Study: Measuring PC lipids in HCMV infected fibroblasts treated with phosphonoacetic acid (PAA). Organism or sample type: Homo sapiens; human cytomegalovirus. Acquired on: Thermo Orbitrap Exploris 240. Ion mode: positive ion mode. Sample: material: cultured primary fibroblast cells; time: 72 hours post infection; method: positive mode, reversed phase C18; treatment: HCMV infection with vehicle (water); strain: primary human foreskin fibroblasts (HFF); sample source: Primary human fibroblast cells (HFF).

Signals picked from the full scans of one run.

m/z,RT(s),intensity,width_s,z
578.4414,478,3.1e5,13,-
785.5625,478,2.9e5,4,-
745.5614,478,2.7e5,14,-
214.2165,478,2.5e5,12,-
717.5620,479,7.7e5,5,-
850.5728,479,4.5e5,13,-
761.6513,479,4.3e5,10,-
759.2222,479,4.0e5,10,-
237.1638,479,3.1e5,9,-
856.6542,479,2.9e5,6,-
367.3763,479,2.4e5,12,-
850.6314,480,8.7e5,10,-
849.6259,480,4.1e5,15,-
1601.2243,480,3.5e5,9,-
873.7054,480,3.5e5,8,-
816.5480,480,2.4e5,8,-
1534.2115,481,5.4e5,5,1
808.6186,481,4.7e5,10,-
969.6250,481,2.4e5,6,-
832.2402,481,2.0e5,7,-
818.6469,482,7.1e5,5,-
804.5915,482,6.9e5,6,-
800.1077,482,6.0e5,10,-
889.7364,482,5.2e5,9,1
841.6417,482,3.7e5,10,-
970.5722,482,3.2e5,6,-
806.5679,483,6.6e5,10,1
1582.1805,483,4.4e5,4,-
878.5856,483,3.2e5,10,-
895.5755,484,6.9e5,8,-
668.6187,484,6.7e5,7,-
1542.1829,484,5.4e5,4,1
1598.2065,484,5.0e5,6,1
568.5657,484,4.8e5,4,-
640.5872,484,4.6e5,5,-
861.6177,484,4.2e5,10,-
1574.2082,484,3.6e5,8,-
549.4872,484,3.1e5,5,-
219.1743,484,2.9e5,20,-
811.1007,485,8.8e5,7,-
589.4800,485,4.2e5,7,-
799.5424,485,3.9e5,10,-
627.5751,485,2.7e5,5,-
773.6522,486,7.5e5,11,-
687.2012,486,6.5e5,4,-
504.3083,486,6.1e5,5,-
720.5532,486,2.7e5,5,-
827.6347,487,8.4e5,19,-
823.6040,487,7.3e5,10,-
480.3083,487,6.9e5,9,-
618.5820,487,4.7e5,4,-
761.6230,488,7.0e5,18,-
706.5743,488,6.3e5,4,-
704.5577,488,5.7e5,6,-
821.6521,488,5.6e5,10,-
626.5717,488,5.4e5,7,-
962.5465,488,3.6e5,8,-
668.6675,489,5.9e5,4,-
581.5613,489,5.2e5,6,-
785.6249,489,4.3e5,21,-
762.5268,490,5.3e5,7,-
838.6861,490,3.5e5,7,-
607.3893,491,6.6e5,4,-
792.5672,491,6.4e5,6,-
972.5875,491,5.2e5,15,1
818.5882,491,4.7e5,5,-
652.5881,491,4.7e5,9,-
596.6081,491,3.3e5,12,-
587.5485,492,6.4e5,5,-
1075.7135,492,6.3e5,7,-
892.6561,492,5.1e5,5,-
816.6066,492,5.1e5,6,-
257.1875,492,3.6e5,14,-
801.5690,492,3.5e5,10,-
852.5882,492,3.4e5,11,-
843.7386,493,9.0e5,4,1
857.7556,493,8.1e5,4,-
846.6226,493,7.2e5,19,-
680.6655,493,6.1e5,6,-
774.5388,493,5.5e5,6,-
871.6477,493,5.3e5,9,-
831.6952,493,4.3e5,13,-
694.6343,494,4.8e5,9,1
771.6366,494,2.8e5,5,-
653.5913,494,2.2e5,4,-
630.6182,495,7.3e5,4,-
825.6842,495,6.6e5,10,1
854.7185,495,4.3e5,4,-
648.6289,495,4.0e5,5,-
824.5544,495,3.9e5,11,-
868.6041,495,2.6e5,14,-
718.5373,495,2.2e5,14,-
762.6265,495,2.1e5,5,-
296.3310,496,6.4e5,4,-
968.6381,496,3.9e5,5,-
1222.9434,496,2.2e5,7,-
770.5702,496,2.2e5,15,-
590.4329,496,1.6e5,8,-
235.1692,497,3.7e5,213,-
800.5552,498,2.9e5,7,-
645.6008,498,1.7e5,10,-
394.2933,498,1.4e5,6,-
872.6382,499,6.1e5,21,1
778.5715,499,6.0e5,7,1
825.6208,499,5.1e5,11,-
785.6524,499,2.7e5,6,-
598.5402,499,2.5e5,4,-
744.6497,499,1.9e5,4,-
640.5871,499,1.6e5,10,-
660.5562,500,5.9e5,5,1
1033.8233,500,4.2e5,4,-
1012.7071,500,4.1e5,4,1
1075.8701,500,3.7e5,5,-
945.6260,500,3.5e5,9,1
532.4356,500,2.7e5,7,-
626.5863,500,1.9e5,7,-
818.6052,500,1.9e5,13,-
564.4256,500,1.6e5,28,-
834.5246,500,1.4e5,7,-
720.6498,500,1.3e5,8,-
632.5977,500,3.7e5,6,1
812.6708,500,2.5e5,11,-
863.6332,500,2.3e5,10,-
1061.8538,500,2.2e5,5,-
678.6033,500,2.0e5,7,-
216.1958,500,1.8e5,43,-
614.5877,500,1.8e5,5,-
274.2737,500,9.6e4,5,-
796.5834,501,6.9e5,8,1
836.1683,501,5.8e5,8,-
768.5512,501,5.5e5,5,1
786.6820,501,3.9e5,4,-
786.6339,501,3.5e5,11,-
636.5560,501,3.2e5,10,1
808.6645,501,2.6e5,4,-
592.4571,501,1.7e5,13,-
836.5425,501,1.3e5,9,-
577.4218,501,1.2e5,12,-
576.5710,502,9.3e5,5,1
836.6970,502,8.1e5,5,1
1000.7650,502,6.4e5,5,1
858.6802,502,5.9e5,6,1
1022.7464,502,5.5e5,5,1
614.5350,502,5.1e5,5,1
920.6432,502,3.5e5,12,1
698.6297,502,3.3e5,6,-
695.7018,502,3.2e5,4,-
894.6221,502,2.9e5,17,1
656.5819,502,2.4e5,5,-
226.2166,502,2.1e5,16,-
823.1610,502,1.4e5,8,-
763.5308,502,1.2e5,8,-
692.6178,502,1.1e5,14,-
825.6554,503,8.0e5,26,-
806.6061,503,7.8e5,8,1
830.7073,503,6.4e5,5,1
903.6535,503,3.5e5,7,2
862.6288,503,3.4e5,18,-
890.6631,503,3.0e5,12,1
893.6247,503,2.8e5,12,-
202.1802,503,2.3e5,45,-
933.6350,503,2.3e5,10,-
489.3129,503,1.5e5,12,-
866.5895,503,8.7e4,8,-
812.6985,504,7.1e5,5,-
834.6792,504,6.6e5,5,-
852.6888,504,4.4e5,4,1
1107.6162,504,3.5e5,11,1
828.5860,504,2.4e5,10,-
372.3190,504,1.2e5,12,-
206.1903,504,1.2e5,12,-
756.5528,504,1.0e5,7,-
972.6439,505,9.3e5,12,1
899.8021,505,5.8e5,4,1
857.7560,505,4.7e5,3,-
532.3392,505,2.4e5,6,-
578.4413,505,2.1e5,17,-
987.6154,505,1.7e5,8,-
965.6251,505,1.5e5,12,-
1029.5996,505,1.4e5,11,-
837.1707,505,1.3e5,7,-
591.4958,506,6.9e5,5,1
642.6027,506,6.9e5,5,1
656.6185,506,4.8e5,5,-
811.6664,506,4.6e5,15,-
313.2737,506,4.5e5,6,-
607.4701,506,2.5e5,5,-
888.6463,506,1.6e5,13,-
981.7732,506,1.4e5,5,-
869.6062,506,1.1e5,17,-
551.5032,507,6.6e5,6,1
707.7017,507,6.4e5,8,1
822.5983,507,6.0e5,8,1
642.5799,507,5.6e5,8,1
693.6863,507,3.8e5,8,1
679.6709,507,3.1e5,7,1
664.6347,507,1.9e5,6,-
658.5533,507,1.6e5,8,-
684.6136,507,1.4e5,5,-
897.6373,507,1.3e5,6,-
